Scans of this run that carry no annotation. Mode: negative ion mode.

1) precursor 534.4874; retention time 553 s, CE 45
* [55.044, 72]
* [56.990, 78]
* [70.992, 72]
* [75.967, 70]
* [76.985, 79]
* [206.116, 85]
* [248.180, 81]
* [393.207, 83]
* [403.333, 100]

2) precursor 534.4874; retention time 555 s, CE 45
* [56.894, 72]
* [113.915, 100]
* [125.015, 81]
* [138.007, 83]
* [164.182, 94]
* [442.840, 91]

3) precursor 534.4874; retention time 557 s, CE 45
* [263.798, 75]
* [263.827, 73]
* [300.990, 100]
* [371.102, 80]
* [465.976, 93]
* [487.034, 85]

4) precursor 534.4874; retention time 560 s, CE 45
* [53.128, 30]
* [76.868, 33]
* [91.449, 100]
* [145.051, 34]
* [158.417, 41]
* [173.171, 38]
* [197.034, 37]
* [250.356, 35]

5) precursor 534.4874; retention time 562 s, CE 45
* [55.791, 22]
* [70.611, 24]
* [71.565, 21]
* [78.856, 20]
* [80.579, 21]
* [91.448, 100]
* [96.495, 27]
* [117.489, 23]
* [125.056, 22]
* [131.156, 24]
* [131.410, 28]
* [152.524, 21]
* [388.707, 26]

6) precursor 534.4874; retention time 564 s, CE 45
* [63.167, 43]
* [91.444, 100]
* [91.450, 98]
* [96.120, 44]
* [98.028, 49]
* [103.785, 51]
* [164.349, 49]
* [178.251, 49]
* [519.957, 55]

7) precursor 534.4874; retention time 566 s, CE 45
* [59.686, 27]
* [60.889, 30]
* [84.192, 32]
* [91.164, 31]
* [91.445, 100]
* [108.478, 35]
* [215.354, 36]
* [365.423, 42]
* [458.553, 38]

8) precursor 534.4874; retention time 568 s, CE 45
* [85.749, 37]
* [91.445, 100]
* [91.451, 89]
* [97.430, 40]
* [134.127, 44]
* [164.469, 37]
* [182.808, 40]
* [326.793, 43]

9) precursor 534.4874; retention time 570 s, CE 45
* [66.984, 67]
* [66.988, 86]
* [142.893, 95]
* [202.953, 74]
* [210.123, 100]

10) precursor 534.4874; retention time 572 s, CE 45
* [53.122, 21]
* [59.338, 23]
* [65.973, 23]
* [67.824, 22]
* [68.467, 26]
* [70.902, 23]
* [75.225, 25]
* [91.448, 100]
* [121.864, 24]
* [202.591, 32]
* [203.706, 26]

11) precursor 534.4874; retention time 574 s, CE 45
* [65.996, 66]
* [97.905, 63]
* [165.194, 75]
* [225.167, 100]
* [271.223, 83]
* [372.884, 88]
* [442.718, 91]

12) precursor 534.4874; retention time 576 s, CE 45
* [51.468, 22]
* [69.221, 28]
* [70.084, 27]
* [82.771, 27]
* [85.167, 35]
* [91.446, 100]
* [227.053, 33]
* [362.776, 31]
* [473.602, 30]

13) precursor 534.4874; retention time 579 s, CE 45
* [67.894, 71]
* [112.994, 73]
* [257.991, 79]
* [277.059, 87]
* [344.711, 71]
* [369.159, 100]

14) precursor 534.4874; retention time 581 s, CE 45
* [62.973, 69]
* [81.881, 70]
* [91.007, 88]
* [118.100, 95]
* [347.000, 100]
* [462.273, 97]

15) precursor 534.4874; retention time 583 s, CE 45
* [51.907, 80]
* [201.962, 100]
* [266.066, 87]
* [299.800, 92]

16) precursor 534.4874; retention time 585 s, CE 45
* [65.573, 32]
* [66.715, 30]
* [68.515, 35]
* [71.279, 31]
* [91.449, 100]
* [104.550, 33]
* [149.052, 34]
* [483.007, 40]

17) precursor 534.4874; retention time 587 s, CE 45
* [89.963, 81]
* [129.115, 93]
* [163.818, 93]
* [210.999, 93]
* [262.169, 96]
* [358.022, 98]
* [457.552, 96]
* [511.252, 100]

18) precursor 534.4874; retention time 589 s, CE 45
* [54.527, 17]
* [90.874, 23]
* [91.446, 100]
* [99.706, 20]
* [123.699, 24]
* [171.513, 23]
* [195.448, 24]
* [199.566, 26]
* [276.679, 25]
* [339.774, 27]
* [442.355, 28]

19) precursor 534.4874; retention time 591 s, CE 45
* [51.902, 64]
* [195.806, 74]
* [327.197, 82]
* [339.916, 100]
* [352.241, 87]

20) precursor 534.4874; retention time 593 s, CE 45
* [112.049, 77]
* [128.879, 83]
* [240.936, 100]
* [281.186, 81]
* [416.779, 93]

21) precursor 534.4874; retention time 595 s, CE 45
* [98.987, 62]
* [124.080, 79]
* [142.823, 78]
* [154.152, 100]
* [182.994, 66]
* [315.172, 73]
* [349.880, 68]

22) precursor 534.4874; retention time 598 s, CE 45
* [56.031, 70]
* [57.086, 69]
* [57.937, 65]
* [107.930, 65]
* [136.180, 74]
* [269.055, 100]
* [433.958, 79]
* [511.891, 96]
* [530.785, 96]

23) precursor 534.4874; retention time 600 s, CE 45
* [56.516, 32]
* [62.373, 27]
* [69.339, 33]
* [72.069, 37]
* [88.132, 32]
* [91.445, 100]
* [91.451, 63]
* [95.074, 31]
* [98.177, 44]
* [99.518, 36]
* [387.010, 37]
* [443.598, 39]

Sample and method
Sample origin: Homo sapiens
Mass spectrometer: Thermo LTQ XL
Material: lung tissue
Sample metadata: chromatography: Reversed phase; ACQUITY UPLC BEH C18 (50 x 2.1mm,1.7um)
Title: Tissue Lipidomic Profiling for Detection of Non-Small Cell Lung Cancer
Accession: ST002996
